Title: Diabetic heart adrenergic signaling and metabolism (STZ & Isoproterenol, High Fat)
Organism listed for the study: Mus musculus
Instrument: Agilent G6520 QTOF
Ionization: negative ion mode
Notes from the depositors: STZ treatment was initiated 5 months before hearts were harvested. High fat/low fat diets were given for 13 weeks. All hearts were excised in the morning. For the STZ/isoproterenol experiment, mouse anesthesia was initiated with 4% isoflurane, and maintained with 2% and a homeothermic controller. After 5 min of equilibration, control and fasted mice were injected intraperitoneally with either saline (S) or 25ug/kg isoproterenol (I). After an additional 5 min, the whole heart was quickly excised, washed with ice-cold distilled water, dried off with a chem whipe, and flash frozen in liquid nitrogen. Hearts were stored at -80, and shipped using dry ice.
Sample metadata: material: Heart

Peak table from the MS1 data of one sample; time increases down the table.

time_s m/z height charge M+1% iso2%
1022 159.845 1.2e3 - - -
1022 195.910 7.9e2 - - -
1022 271.097 7.8e2 - - -
1023 490.293 1.2e3 - - -
1023 445.268 9.8e2 - - -
1023 582.371 8.8e2 - - -
1023 389.129 8.5e2 - - -
1023 518.291 7.1e2 - - -
1023 984.989 6.8e2 - - -
1024 474.271 9.7e2 - - -
1024 278.153 8.7e2 - - -
1025 263.008 1.3e3 - - -
1025 544.301 8.7e2 - - -
1025 331.104 7.4e2 - - -
1026 209.936 1.5e3 - - -
1026 671.334 8.3e2 - - -
1026 1005.010 8.2e2 - - -
1027 211.933 8.8e2 - - -
1027 346.093 7.1e2 - - -
1028 270.913 8.5e2 - - -
1028 471.266 8.2e2 - - -
1028 492.319 7.3e2 - - -
1029 311.904 1.0e3 - - -
1029 446.243 8.6e2 - - -
1030 532.312 1.0e3 - - -
1031 504.304 1.3e3 - - -
1031 263.012 1.1e3 - - -
1031 159.847 1.1e3 - - -
1032 278.155 9.5e2 - - -
1032 172.833 8.0e2 - - -
1032 259.985 7.6e2 - - -
1033 249.039 1.4e3 - - -
1033 432.262 8.7e2 - - -
1033 472.254 7.9e2 - - -
1033 450.311 1.2e3 - - -
1033 235.925 7.2e2 - - -
1034 275.106 8.0e2 - - -
1034 531.300 7.4e2 - - -
1035 156.944 1.2e3 - - -
1035 297.824 8.6e2 - - -
1035 347.215 8.4e2 - - -
1036 418.234 9.3e2 - - -
1037 691.977 1.0e3 - - -
1037 289.061 1.0e3 - - -
1037 465.252 9.6e2 - - -
1037 235.926 7.0e2 - - -
1038 250.982 1.4e3 - - -
1039 529.289 1.1e3 - - -
1039 289.072 9.5e2 - - -
1040 290.910 1.0e3 - - -
1040 464.274 9.7e2 - - -
1041 364.239 1.4e3 - - -
1041 263.008 1.3e3 - - -
1041 513.293 1.2e3 - - -
1041 331.103 8.2e2 - - -
1041 196.996 7.0e2 - - -
1042 259.924 1.1e3 - - -
1042 938.996 9.8e2 - - -
1043 347.093 1.4e3 - - -
1043 477.267 1.1e3 - - -
1043 291.102 7.0e2 - - -
1043 471.258 7.0e2 - - -
1043 248.977 7.0e2 - - -
1044 176.046 1.4e3 - - -
1044 418.242 9.6e2 - - -
1044 138.941 7.9e2 - - -
1044 299.822 7.8e2 - - -
1045 491.270 1.2e3 - - -
1045 446.245 1.0e3 - - -
1045 402.147 7.1e2 - - -
1046 403.004 9.0e2 - - -
1047 513.298 1.2e3 - - -
1047 499.282 9.0e2 - - -
1047 828.988 8.0e2 - - -
1048 491.263 1.4e3 - - -
1048 341.035 7.0e2 - - -
1049 485.269 7.2e2 - - -
1050 473.282 1.6e3 - - -
1050 270.902 1.1e3 - - -
1050 409.278 8.6e2 - - -
1051 272.886 1.4e3 - - -
1051 176.900 9.6e2 - - -
1051 321.198 9.3e2 - - -
1052 257.925 1.2e3 - - -
1052 465.259 9.7e2 - - -
1052 472.247 7.5e2 - - -
1052 514.291 7.4e2 - - -
1052 607.378 7.1e2 - - -
1052 506.300 7.0e2 - - -
1054 293.893 1.2e3 - - -
1054 515.292 1.1e3 - - -
1054 297.826 8.8e2 - - -
1054 337.901 8.2e2 - - -
1055 475.299 1.1e3 - - -
1055 637.354 8.9e2 - - -
1055 347.206 7.4e2 - - -
1055 445.262 7.4e2 - - -
1056 486.263 6.9e2 - - -
1057 444.244 1.2e3 - - -
1058 530.321 1.3e3 - - -
1058 249.040 1.2e3 - - -
1058 432.269 9.6e2 - - -
1059 502.268 1.0e3 - - -
1059 276.051 9.8e2 - - -
1059 255.822 7.6e2 - - -
1059 375.179 7.0e2 - - -
1060 459.306 1.2e3 - - -
1060 448.273 1.0e3 - - -
1060 255.234 9.9e2 - - -
1060 991.954 7.3e2 - - -
1061 477.272 1.1e3 - - -
1061 365.228 8.9e2 - - -
1062 423.277 1.5e3 - - -
1062 515.286 1.4e3 - - -
1062 491.276 1.3e3 - - -
1062 418.235 1.0e3 - - -
1062 474.275 8.3e2 - - -
1062 532.313 8.1e2 - - -
1062 177.043 7.9e2 - - -
1062 406.249 7.9e2 - - -
1062 431.279 7.7e2 - - -
1062 314.907 7.3e2 - - -
1062 514.295 7.2e2 - - -
1064 490.292 1.3e3 - - -
1064 828.990 9.1e2 - - -
1064 196.994 8.0e2 - - -
1064 192.070 7.0e2 - - -
1065 517.281 1.2e3 - - -
1065 436.284 7.4e2 - - -
1066 472.249 8.8e2 - - -
1066 346.882 8.4e2 - - -
1066 195.909 7.3e2 - - -
1067 504.299 1.2e3 - - -
1067 474.260 8.5e2 - - -
1068 464.280 9.8e2 - - -
1069 250.980 1.3e3 - - -
1069 465.252 9.1e2 - - -
1070 473.277 1.5e3 - - -
1070 504.310 1.3e3 - - -
1070 391.254 8.0e2 - - -
1071 459.305 1.1e3 - - -
1071 485.267 9.0e2 - - -
1071 637.348 8.0e2 1 57 -
1071 415.290 7.5e2 - - -
1072 375.187 7.4e2 - - -
1072 276.049 7.1e2 - - -
1072 390.127 7.1e2 - - -
1072 217.103 7.0e2 - - -
1073 450.311 1.4e3 - - -
1073 116.961 1.1e3 - - -
1073 333.175 8.5e2 - - -
1073 176.896 7.1e2 - - -
1073 260.920 7.1e2 - - -
1074 515.294 1.2e3 - - -
1074 249.040 1.2e3 - - -
1074 464.274 8.3e2 - - -
1075 504.300 1.2e3 - - -
1075 370.871 1.1e3 - - -
1075 432.265 9.1e2 - - -
1075 365.890 8.9e2 - - -
1075 403.000 7.5e2 1 36 -
1075 532.320 7.4e2 - - -
1076 289.911 1.5e3 - - -
1076 270.899 9.8e2 - - -
1076 643.357 8.8e2 - - -
1076 297.825 7.9e2 - - -
1077 1122.018 7.5e2 - - -
1077 699.378 7.4e2 - - -
1077 582.366 6.8e2 - - -
1078 294.892 1.2e3 - - -
1078 326.027 8.5e2 - - -
1078 346.090 8.4e2 - - -
1078 276.054 8.0e2 - - -
1078 475.289 7.8e2 - - -
1079 317.095 8.1e2 - - -
1079 451.310 7.0e2 - - -
1079 506.299 6.8e2 - - -
1080 211.081 9.8e2 - - -
1080 275.105 9.5e2 - - -
1080 347.210 8.2e2 - - -
1080 176.900 8.0e2 - - -
1080 531.297 7.9e2 - - -
1080 276.222 7.3e2 - - -
1081 250.979 1.3e3 - - -
1081 505.276 1.0e3 - - -
1081 235.925 9.3e2 - - -
1082 307.141 7.6e2 - - -
1083 156.947 1.5e3 - - -
1083 477.270 1.1e3 - - -
1083 673.358 9.3e2 - - -
1083 326.026 8.9e2 - - -
1083 603.962 8.2e2 - - -
1083 486.255 7.5e2 - - -
1084 257.928 1.4e3 - - -
1084 270.904 1.2e3 - - -
1084 347.092 1.2e3 - - -
1084 196.997 8.2e2 - - -
1084 464.283 7.0e2 - - -
1085 329.093 7.5e2 - - -
1085 321.193 7.3e2 - - -
